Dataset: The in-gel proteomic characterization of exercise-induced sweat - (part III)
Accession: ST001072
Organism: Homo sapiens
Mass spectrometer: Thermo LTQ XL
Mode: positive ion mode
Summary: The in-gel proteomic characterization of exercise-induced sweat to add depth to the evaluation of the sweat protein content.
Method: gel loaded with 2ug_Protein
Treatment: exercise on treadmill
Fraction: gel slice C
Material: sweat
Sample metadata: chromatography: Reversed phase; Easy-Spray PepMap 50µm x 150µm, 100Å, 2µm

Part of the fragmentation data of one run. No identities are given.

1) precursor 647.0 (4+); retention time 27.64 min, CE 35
strong (>30%): 784.0 618.1
medium (5-30%): 890.8 778.0 746.7 637.7 629.4 628.5 622.5 394.9

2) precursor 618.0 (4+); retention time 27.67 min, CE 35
strong (>30%): 745.4 593.6 394.9
medium (5-30%): 841.4 833.0 832.4 707.9 668.5 600.5 589.1

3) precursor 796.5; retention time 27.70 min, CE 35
strong (>30%): 779.5 778.6 523.1 410.0 382.1
medium (5-30%): 777.8 760.3 668.5 571.6 297.0

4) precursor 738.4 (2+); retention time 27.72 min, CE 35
strong (>30%): 1228.6 1100.6 1086.7 1035.7 888.5 830.5 721.1 720.3 625.4 489.3

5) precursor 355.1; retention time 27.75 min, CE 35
strong (>30%): 267.0
medium (5-30%): 337.1 285.1
weak (<5%): 339.1

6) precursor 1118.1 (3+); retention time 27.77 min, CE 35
strong (>30%): 1091.8

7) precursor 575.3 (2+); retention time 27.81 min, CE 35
strong (>30%): 937.5
medium (5-30%): 938.6 823.5 694.4 595.4 555.4 494.3 469.4 456.2 213.0

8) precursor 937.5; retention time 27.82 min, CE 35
strong (>30%): 920.5 694.5
medium (5-30%): 919.7 774.3 773.4 756.4 702.4 685.3 595.3 365.3

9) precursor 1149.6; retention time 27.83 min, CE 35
strong (>30%): 1132.7 1131.6 1003.4 985.5 937.5 932.6 887.5 785.5 694.4 595.4

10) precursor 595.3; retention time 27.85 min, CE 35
strong (>30%): 585.6 572.3 378.1 365.2
medium (5-30%): 577.4 573.0 551.4 530.6 449.2 231.0

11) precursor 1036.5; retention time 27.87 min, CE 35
strong (>30%): 1019.5 1018.6 873.5 872.4 819.3 774.4 756.3 694.5 595.4 365.3

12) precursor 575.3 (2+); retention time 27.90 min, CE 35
strong (>30%): 937.5
medium (5-30%): 938.5 823.4 694.5 595.3 566.6 555.2 494.3 469.3 213.0

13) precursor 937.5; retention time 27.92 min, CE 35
strong (>30%): 920.5 919.7 694.4
medium (5-30%): 791.3 774.4 773.4 756.4 702.5 595.4 365.2

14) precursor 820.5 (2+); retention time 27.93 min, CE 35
strong (>30%): 1187.7 1088.8 900.6 707.6 706.9
medium (5-30%): 1412.9 1001.7 756.7 698.3 689.2

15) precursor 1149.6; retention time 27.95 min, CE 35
strong (>30%): 1132.6 1131.7 985.5 937.5 932.5 915.4 904.4 887.3 694.4 595.3

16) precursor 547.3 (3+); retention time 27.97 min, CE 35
strong (>30%): 589.4 576.0 535.5 529.5 526.6 490.3 450.9
medium (5-30%): 740.4 640.5 517.5

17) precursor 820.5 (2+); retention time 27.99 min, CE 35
strong (>30%): 1088.7 900.6 707.1
medium (5-30%): 1412.9 1187.8 1089.7 1001.6 756.7 698.7 689.2

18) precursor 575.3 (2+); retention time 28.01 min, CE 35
strong (>30%): 937.5
medium (5-30%): 823.5 694.4 595.3 566.6 555.2 494.3 469.3 456.2 213.0

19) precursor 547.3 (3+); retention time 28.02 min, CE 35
strong (>30%): 589.4 535.5 529.5 526.6 490.4 450.9
medium (5-30%): 740.4 698.1 575.8 517.5

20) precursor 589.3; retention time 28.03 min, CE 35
strong (>30%): 571.3 361.2
medium (5-30%): 572.4 554.4 553.3 344.3 343.3 245.1 229.0 175.2

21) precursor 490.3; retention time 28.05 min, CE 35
strong (>30%): 472.3 361.2
medium (5-30%): 473.3 455.3 245.1 175.1
weak (<5%): 454.3 158.0

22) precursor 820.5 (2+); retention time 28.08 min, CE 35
strong (>30%): 1088.7 900.6 707.1
medium (5-30%): 1412.9 1187.8 1001.7 756.5 698.3 689.2 325.1

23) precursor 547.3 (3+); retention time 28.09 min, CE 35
strong (>30%): 589.4 575.8 535.5 529.4 526.6 490.3 450.9
medium (5-30%): 740.5 640.5 361.4

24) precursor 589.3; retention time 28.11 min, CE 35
strong (>30%): 571.5 361.2
medium (5-30%): 572.4 554.4 553.4 344.2 343.2 245.1 229.0 175.1

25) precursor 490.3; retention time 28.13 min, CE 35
strong (>30%): 472.2 361.2
medium (5-30%): 473.2 455.3 245.2 175.1
weak (<5%): 454.3 158.1

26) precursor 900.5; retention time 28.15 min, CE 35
strong (>30%): 882.6
medium (5-30%): 883.6 864.5 856.6 840.5 838.6 639.3 540.2 522.2 361.3

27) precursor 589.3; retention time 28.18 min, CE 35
strong (>30%): 571.3 361.2
medium (5-30%): 572.4 555.4 554.4 553.4 344.2 343.2 245.1 175.1

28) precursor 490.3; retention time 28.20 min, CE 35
strong (>30%): 472.2
medium (5-30%): 473.3 455.3 454.3 361.3 245.2 175.1

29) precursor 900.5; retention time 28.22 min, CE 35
strong (>30%): 882.6
medium (5-30%): 883.6 881.9 868.7 864.6 856.6 838.5 639.4 540.3 361.2

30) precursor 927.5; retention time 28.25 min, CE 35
strong (>30%): 910.5 909.6 359.3
medium (5-30%): 892.6 637.4 634.3 569.2 541.2 406.1 293.0

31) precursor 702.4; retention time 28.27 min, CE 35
strong (>30%): 685.5 684.5 361.4
medium (5-30%): 667.4 666.4 441.3 344.2 343.1 342.1 213.1

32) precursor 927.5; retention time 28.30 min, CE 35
strong (>30%): 910.6 909.6
medium (5-30%): 892.6 654.3 634.3 569.3 541.2 406.1 359.3 293.1

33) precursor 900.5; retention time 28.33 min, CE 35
strong (>30%): 882.6 856.5
medium (5-30%): 883.6 882.0 864.6 838.6 639.5 540.3 522.2 361.3

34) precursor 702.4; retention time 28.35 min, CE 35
strong (>30%): 685.4 684.4 361.2
medium (5-30%): 672.5 667.5 473.2 456.2 441.2 343.2 342.1

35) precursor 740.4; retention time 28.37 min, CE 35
strong (>30%): 723.5 722.4 712.5 704.5 513.3
medium (5-30%): 705.5 687.5 596.4 495.2 325.2

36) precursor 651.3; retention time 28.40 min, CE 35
strong (>30%): 634.4 633.4 359.2 293.1
medium (5-30%): 632.4 617.4 616.4 615.4 406.2 342.3

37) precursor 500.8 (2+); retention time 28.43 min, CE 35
strong (>30%): 491.9
medium (5-30%): 587.4 488.4 483.1 468.1 397.0

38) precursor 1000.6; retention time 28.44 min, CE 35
strong (>30%): 983.6 982.6
medium (5-30%): 836.5 738.4 737.5 625.3 496.1
weak (<5%): 854.6 624.5

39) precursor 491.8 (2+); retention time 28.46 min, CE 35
strong (>30%): 836.5 771.5 737.4 624.3 483.0 482.1 473.4
medium (5-30%): 738.4 470.2 396.1

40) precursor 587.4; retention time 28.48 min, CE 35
strong (>30%): 413.2 359.3 342.1 229.0
medium (5-30%): 569.6 569.0 565.1 488.3 441.3 246.2

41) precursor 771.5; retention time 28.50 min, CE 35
strong (>30%): 625.4 526.4 508.2 498.4 413.2 395.1
medium (5-30%): 753.3 580.4 512.2 481.3

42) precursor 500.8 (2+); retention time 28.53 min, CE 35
strong (>30%): 491.9
medium (5-30%): 587.4 488.4 483.2 468.1 397.0
weak (<5%): 492.5

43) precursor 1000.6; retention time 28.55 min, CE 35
strong (>30%): 983.6 982.6
medium (5-30%): 836.4 738.4 737.4 625.3 496.1
weak (<5%): 854.5 624.5

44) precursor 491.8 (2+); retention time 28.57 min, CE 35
strong (>30%): 836.5 771.5 737.5 624.4 482.8 481.9 473.3
medium (5-30%): 483.5 474.3 362.3

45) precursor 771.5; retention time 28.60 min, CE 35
strong (>30%): 625.4 526.3 498.2 413.2
medium (5-30%): 580.4 512.4 508.3 481.3 427.3 395.1

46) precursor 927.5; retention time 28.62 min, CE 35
strong (>30%): 910.6 909.6
medium (5-30%): 908.6 892.6 637.3 634.4 569.4 406.1 359.3 293.2

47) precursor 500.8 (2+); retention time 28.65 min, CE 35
strong (>30%): 491.8
medium (5-30%): 587.4 488.4 483.2 468.2 397.1
weak (<5%): 492.5

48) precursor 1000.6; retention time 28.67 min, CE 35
strong (>30%): 983.7 982.8
medium (5-30%): 836.5 738.4 737.6 625.3 496.2
weak (<5%): 854.4 837.5 624.5

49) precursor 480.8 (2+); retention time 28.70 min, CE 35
strong (>30%): 685.5 472.4
medium (5-30%): 686.5 571.5 500.4 463.2 461.1 387.3 276.2 259.0

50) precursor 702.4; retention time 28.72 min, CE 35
strong (>30%): 685.5 684.5 361.1 342.3
medium (5-30%): 683.7 667.5 473.3 456.2 344.2 343.2

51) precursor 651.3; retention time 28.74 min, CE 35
strong (>30%): 634.4 359.3 293.1
medium (5-30%): 633.3 624.3 617.4 616.4 615.6 394.8 265.1

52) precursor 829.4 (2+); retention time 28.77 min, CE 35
strong (>30%): 1252.7 1165.6 1078.6 947.4 934.6 863.5 811.7 806.6 693.5 580.3

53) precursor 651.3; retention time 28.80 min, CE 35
strong (>30%): 634.4 633.2 359.3 293.1
medium (5-30%): 642.0 632.2 624.5 616.5 342.3 265.1

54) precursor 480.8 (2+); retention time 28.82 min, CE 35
strong (>30%): 685.5
medium (5-30%): 686.6 571.5 500.4 472.3 463.3 461.4 387.4 276.1 259.0

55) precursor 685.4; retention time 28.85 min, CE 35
strong (>30%): 668.5 667.6
medium (5-30%): 666.6 650.5 483.4 412.2 370.3 299.3 298.6 281.1

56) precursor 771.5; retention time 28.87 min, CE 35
strong (>30%): 753.5 749.3 740.3 625.4 580.3 526.3 508.1 498.3 413.2
medium (5-30%): 395.1

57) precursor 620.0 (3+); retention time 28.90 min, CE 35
strong (>30%): 837.8 780.7 663.7 558.9 552.9
medium (5-30%): 829.6 828.9 737.2 608.5 602.3

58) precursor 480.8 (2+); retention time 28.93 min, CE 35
strong (>30%): 685.5
medium (5-30%): 571.5 500.5 472.2 463.4 462.4 461.3 387.2 276.1 259.2

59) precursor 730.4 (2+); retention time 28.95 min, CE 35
strong (>30%): 1161.6 1046.6 1032.7 1031.7 876.5 816.5 712.7 711.8 645.5 630.0

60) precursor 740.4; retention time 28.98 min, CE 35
strong (>30%): 723.5 722.5 712.6 704.4 513.2 495.2
medium (5-30%): 721.9 705.5 687.4 596.4
